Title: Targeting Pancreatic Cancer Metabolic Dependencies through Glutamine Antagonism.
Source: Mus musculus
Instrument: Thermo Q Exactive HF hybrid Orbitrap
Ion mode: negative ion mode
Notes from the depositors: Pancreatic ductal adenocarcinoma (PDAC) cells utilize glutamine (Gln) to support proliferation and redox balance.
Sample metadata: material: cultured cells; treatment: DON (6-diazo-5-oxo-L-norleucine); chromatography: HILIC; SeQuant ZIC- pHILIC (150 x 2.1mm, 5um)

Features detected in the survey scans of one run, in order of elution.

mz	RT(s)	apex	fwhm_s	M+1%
96.9852	948	5.2e4	7	-
339.1988	948	4.3e4	136	-
184.9848	950	1.6e5	24	-
80.9640	950	8.2e4	6	-
134.8642	950	6.5e4	27	-
133.0130	950	6.0e4	71	-
314.8793	950	4.9e4	43	-
93.0176	950	4.3e4	23	-
304.0777	950	3.8e4	15	-
78.9451	951	4.2e4	28	-
175.0240	951	4.2e4	15	-
122.0239	951	3.9e4	10	-
80.9640	954	8.3e4	24	-
235.9124	954	4.0e4	77	14
78.0820	954	2.7e4	5	-
78.0932	954	2.7e4	5	-
122.0432	954	2.7e4	7	-
154.9463	955	1.1e5	18	-
132.8666	955	1.1e5	93	-
74.0236	955	4.4e4	164	-
209.0082	955	2.8e4	15	-
194.9455	956	1.4e5	43	-
165.0184	956	8.5e4	32	-
94.9625	956	8.1e4	26	-
91.0051	956	5.1e4	19	-
78.9451	956	4.1e4	19	-
390.1143	958	6.6e4	14	14
158.9427	958	6.2e4	26	-
205.0344	958	4.3e4	27	-
482.9597	958	3.3e4	51	-
78.1066	958	2.7e4	6	-
122.0461	959	2.7e4	7	-
87.0075	960	8.7e4	15	-
96.9763	960	5.8e4	12	-
96.9854	960	5.7e4	11	-
111.0285	960	3.9e4	30	-
122.0224	960	3.9e4	10	-
272.0879	960	2.9e4	27	-
78.0939	960	2.7e4	13	-
94.9958	962	6.7e4	8	-
472.9753	962	5.5e4	40	-
276.8944	962	4.7e4	75	-
78.1058	962	2.8e4	5	-
110.9861	963	3.7e4	13	-
147.0293	963	3.5e4	24	-
128.0347	963	3.5e4	8	-
78.0828	963	3.0e4	22	-
354.0424	963	2.8e4	19	-
122.0206	964	4.3e4	9	-
294.9925	966	1.1e5	44	-
87.0075	966	9.3e4	5	-
94.9964	966	8.1e4	13	-
122.0192	966	4.1e4	7	-
336.8865	966	3.3e4	69	-
293.9963	966	2.7e4	40	-
78.0812	966	2.7e4	5	-
198.9169	967	9.5e4	66	-
121.9985	967	3.0e4	13	-
78.1045	967	2.9e4	8	-
216.9276	968	1.2e5	67	-
330.9006	968	4.1e4	82	-
318.5103	968	2.8e4	24	-
190.9702	970	1.9e5	7	-
193.0230	970	8.7e4	35	-
638.0287	970	5.4e4	20	20
78.0939	970	3.0e4	5	-
372.9694	970	2.9e4	35	-
78.0825	970	2.6e4	5	-
376.0985	971	3.6e4	16	-
190.9725	972	1.6e5	12	-
87.0075	972	9.6e4	12	-
96.9859	972	5.6e4	15	-
422.0862	972	4.0e4	15	-
78.1059	972	3.2e4	9	-
134.8642	974	5.0e4	17	-
220.8989	974	3.3e4	61	-
78.0830	974	3.0e4	8	-
286.0123	974	2.9e4	222	-
191.0677	975	1.8e5	8	-
312.8903	975	1.6e5	78	-
294.8795	975	5.5e4	82	-
122.0235	975	4.5e4	9	-
91.0370	975	4.5e4	17	-
78.9709	975	3.3e4	17	-
111.0292	975	2.9e4	15	-
173.0083	976	1.8e5	39	-
94.9630	976	8.1e4	7	-
196.9280	976	8.1e4	197	-
96.9514	976	5.1e4	7	-
91.0054	976	4.9e4	7	-
78.9454	976	3.8e4	16	-
110.9868	976	3.3e4	20	-
78.0819	978	3.0e4	5	-
78.1047	978	2.8e4	5	-
122.9662	978	2.7e4	43	-
122.0214	979	4.1e4	11	-
121.9995	979	2.9e4	16	-
260.8914	981	4.2e4	61	-
304.0600	981	4.0e4	15	-
94.9959	982	8.2e4	9	-
